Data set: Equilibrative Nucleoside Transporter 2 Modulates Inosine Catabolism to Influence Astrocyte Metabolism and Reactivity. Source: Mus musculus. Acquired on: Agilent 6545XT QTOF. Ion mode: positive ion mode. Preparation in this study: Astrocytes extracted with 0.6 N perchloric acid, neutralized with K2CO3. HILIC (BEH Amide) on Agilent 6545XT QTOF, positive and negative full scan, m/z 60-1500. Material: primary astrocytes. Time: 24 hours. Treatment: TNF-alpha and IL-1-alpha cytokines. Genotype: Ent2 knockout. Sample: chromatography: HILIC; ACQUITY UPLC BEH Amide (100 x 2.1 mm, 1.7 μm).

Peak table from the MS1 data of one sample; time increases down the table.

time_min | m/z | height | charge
9.31 | 413.265 | 3.3e2 | -
9.32 | 138.951 | 3.7e2 | -
9.35 | 123.117 | 3.6e2 | -
9.35 | 203.223 | 2.9e2 | -
9.35 | 111.044 | 2.9e2 | -
9.36 | 330.232 | 5.8e2 | -
9.36 | 128.070 | 3.8e2 | -
9.38 | 153.138 | 3.0e2 | -
9.38 | 116.071 | 2.9e2 | -
9.38 | 205.035 | 6.1e2 | -
9.38 | 55.054 | 3.6e2 | -
9.39 | 111.080 | 7.3e2 | -
9.39 | 337.142 | 3.3e2 | -
9.40 | 170.117 | 2.7e2 | -
9.42 | 101.060 | 4.0e2 | -
9.42 | 156.139 | 2.9e2 | -
9.42 | 121.064 | 2.9e2 | -
9.43 | 137.097 | 3.6e2 | -
9.44 | 320.873 | 3.5e2 | -
9.44 | 176.092 | 2.8e2 | -
9.45 | 235.060 | 5.5e2 | -
9.47 | 99.099 | 2.2e2 | -
9.48 | 100.076 | 3.9e2 | -
9.48 | 203.222 | 3.0e2 | -
9.49 | 153.091 | 4.5e2 | -
9.49 | 108.044 | 2.8e2 | -
9.51 | 258.110 | 3.2e2 | -
9.52 | 223.045 | 4.2e2 | -
9.53 | 93.070 | 7.6e2 | -
9.53 | 107.086 | 3.8e2 | -
9.53 | 119.087 | 3.5e2 | -
9.53 | 103.955 | 4.1e2 | -
9.53 | 447.343 | 3.0e2 | -
9.53 | 391.284 | 2.6e2 | -
9.54 | 116.071 | 3.9e2 | -
9.54 | 413.265 | 2.9e2 | -
9.54 | 202.105 | 2.5e2 | -
9.55 | 182.081 | 3.8e2 | -
9.55 | 195.138 | 2.7e2 | -
9.56 | 152.070 | 4.1e2 | -
9.58 | 111.044 | 2.5e2 | -
9.58 | 125.071 | 4.0e2 | -
9.62 | 212.095 | 6.6e2 | -
9.62 | 155.107 | 2.5e2 | -
9.65 | 337.141 | 2.7e2 | -
9.66 | 121.040 | 3.3e2 | -
9.66 | 251.982 | 2.9e2 | -
9.67 | 112.076 | 3.0e2 | -
9.68 | 430.160 | 2.9e2 | -
9.69 | 138.951 | 4.0e2 | -
9.71 | 123.055 | 3.0e2 | -
9.71 | 195.138 | 2.8e2 | -
9.72 | 447.344 | 3.3e2 | -
9.72 | 129.102 | 2.9e2 | -
9.73 | 124.076 | 4.8e2 | -
9.73 | 70.065 | 4.2e2 | -
9.74 | 98.975 | 3.9e2 | -
9.74 | 183.101 | 3.0e2 | -
9.75 | 122.096 | 5.0e2 | -
9.75 | 195.122 | 2.8e2 | -
9.76 | 258.109 | 3.6e2 | -
9.76 | 263.145 | 2.8e2 | -
9.77 | 165.054 | 3.4e2 | -
9.78 | 320.874 | 3.5e2 | -
9.78 | 153.138 | 3.4e2 | -
9.81 | 413.265 | 3.1e2 | -
9.83 | 84.045 | 4.9e2 | -
9.83 | 170.118 | 2.6e2 | -
9.83 | 129.102 | 2.9e2 | -
9.84 | 195.122 | 2.9e2 | -
9.84 | 108.044 | 2.8e2 | -
9.86 | 114.092 | 3.1e2 | -
9.87 | 113.060 | 4.7e2 | -
9.88 | 180.998 | 6.8e2 | -
9.88 | 79.054 | 4.5e2 | -
9.88 | 183.101 | 3.9e2 | -
9.88 | 83.050 | 3.3e2 | -
9.88 | 195.138 | 2.7e2 | -
9.88 | 137.097 | 4.2e2 | -
9.88 | 128.070 | 3.8e2 | -
9.89 | 82.914 | 6.0e2 | -
9.89 | 202.105 | 2.6e2 | -
9.90 | 155.107 | 2.9e2 | -
9.91 | 121.040 | 3.2e2 | -
9.93 | 156.139 | 3.6e2 | -
9.94 | 70.065 | 3.7e2 | -
9.94 | 98.975 | 3.5e2 | -
9.95 | 112.076 | 3.3e2 | -
9.97 | 78.985 | 1.1e3 | -
9.97 | 115.076 | 4.5e2 | -
9.97 | 183.102 | 3.0e2 | -
9.99 | 359.123 | 6.0e2 | -
9.99 | 182.081 | 3.4e2 | -
9.99 | 125.071 | 3.1e2 | -
10.00 | 107.086 | 3.2e2 | -
10.01 | 391.284 | 2.9e2 | -
10.03 | 124.076 | 4.0e2 | -
10.03 | 337.141 | 2.6e2 | -
10.03 | 619.182 | 2.5e2 | -
10.06 | 436.112 | 2.3e2 | -
10.07 | 447.344 | 3.2e2 | -
10.08 | 103.955 | 4.6e2 | -
10.08 | 413.265 | 2.7e2 | -
10.08 | 111.044 | 2.7e2 | -
10.08 | 107.086 | 3.3e2 | -
10.09 | 425.362 | 3.6e2 | -
10.11 | 250.987 | 3.9e2 | -
10.11 | 195.122 | 3.5e2 | -
10.13 | 243.218 | 4.2e2 | -
10.13 | 223.045 | 3.3e2 | -
10.13 | 129.102 | 3.0e2 | -
10.14 | 251.982 | 3.1e2 | -
10.15 | 123.055 | 2.9e2 | -
10.16 | 281.048 | 7.5e2 | -
10.16 | 195.138 | 3.7e2 | -
10.16 | 320.873 | 2.8e2 | -
10.17 | 85.065 | 2.4e2 | -
10.18 | 413.265 | 4.0e2 | -
10.18 | 137.097 | 3.0e2 | -
10.19 | 152.070 | 3.9e2 | -
10.19 | 124.076 | 3.3e2 | -
10.19 | 108.044 | 3.3e2 | -
10.21 | 128.070 | 4.2e2 | -
10.23 | 55.054 | 4.7e2 | -
10.23 | 112.076 | 3.3e2 | -
10.24 | 116.071 | 3.0e2 | -
10.25 | 125.071 | 4.1e2 | -
10.26 | 160.901 | 3.9e2 | -
10.28 | 109.064 | 5.3e2 | -
10.28 | 155.070 | 4.1e2 | -
10.28 | 137.096 | 3.2e2 | -
10.28 | 121.040 | 3.0e2 | -
10.28 | 156.139 | 3.8e2 | -
10.28 | 85.065 | 2.7e2 | -
10.31 | 108.080 | 2.9e2 | -
10.32 | 156.961 | 5.3e2 | -
10.32 | 70.065 | 2.5e2 | -
10.33 | 183.102 | 3.1e2 | -
10.33 | 447.344 | 3.3e2 | -
10.34 | 153.091 | 4.8e2 | -
10.35 | 436.111 | 3.3e2 | -
10.35 | 438.100 | 2.5e2 | -
10.37 | 119.087 | 3.2e2 | -
10.37 | 108.044 | 2.7e2 | -
10.38 | 195.138 | 2.6e2 | -
10.39 | 136.062 | 3.4e2 | -
10.40 | 101.060 | 4.2e2 | -
10.40 | 85.065 | 2.2e2 | -
10.41 | 182.081 | 3.3e2 | -
10.41 | 125.071 | 3.1e2 | -
10.42 | 108.044 | 2.8e2 | -
10.43 | 121.064 | 2.4e2 | -
10.44 | 138.951 | 4.0e2 | -
10.45 | 124.076 | 4.5e2 | -
10.47 | 391.284 | 2.6e2 | -
10.48 | 111.044 | 3.6e2 | -
10.50 | 116.071 | 3.7e2 | -
10.50 | 98.975 | 3.4e2 | -
10.50 | 136.062 | 3.2e2 | -
10.50 | 320.873 | 3.0e2 | -
10.51 | 70.066 | 2.7e2 | -
10.51 | 170.118 | 2.4e2 | -
10.52 | 382.877 | 3.4e2 | -
10.52 | 337.141 | 2.6e2 | -
10.53 | 152.070 | 3.1e2 | -
10.54 | 427.376 | 2.7e2 | -
10.55 | 123.117 | 3.1e2 | -
10.56 | 447.343 | 3.3e2 | -
10.57 | 101.060 | 4.4e2 | -
10.58 | 138.066 | 3.7e2 | -
10.59 | 108.044 | 3.0e2 | -
10.59 | 136.062 | 2.6e2 | -
10.60 | 156.139 | 4.3e2 | -
10.60 | 115.076 | 3.6e2 | -
10.61 | 251.982 | 3.5e2 | -
10.61 | 112.076 | 3.5e2 | -
10.61 | 438.100 | 3.2e2 | -
10.61 | 114.092 | 2.6e2 | -
10.62 | 103.955 | 4.2e2 | -
10.62 | 195.138 | 3.3e2 | -
10.62 | 124.076 | 4.0e2 | -
10.64 | 436.112 | 3.3e2 | -
10.66 | 153.091 | 3.8e2 | -
10.68 | 109.064 | 4.8e2 | -
10.69 | 195.123 | 3.5e2 | -
10.69 | 123.116 | 3.4e2 | -
10.69 | 116.071 | 2.9e2 | -
10.69 | 203.222 | 2.9e2 | -
10.72 | 79.054 | 4.5e2 | -
10.72 | 55.054 | 3.1e2 | -
10.72 | 130.142 | 2.8e2 | -
10.72 | 103.086 | 4.1e2 | -
10.72 | 138.951 | 3.6e2 | -
10.73 | 115.076 | 3.6e2 | -
10.73 | 153.138 | 3.2e2 | -
10.73 | 165.054 | 3.0e2 | -
10.73 | 154.086 | 2.7e2 | -
10.74 | 436.112 | 2.7e2 | -
10.76 | 70.065 | 2.8e2 | -
10.78 | 109.064 | 4.9e2 | -
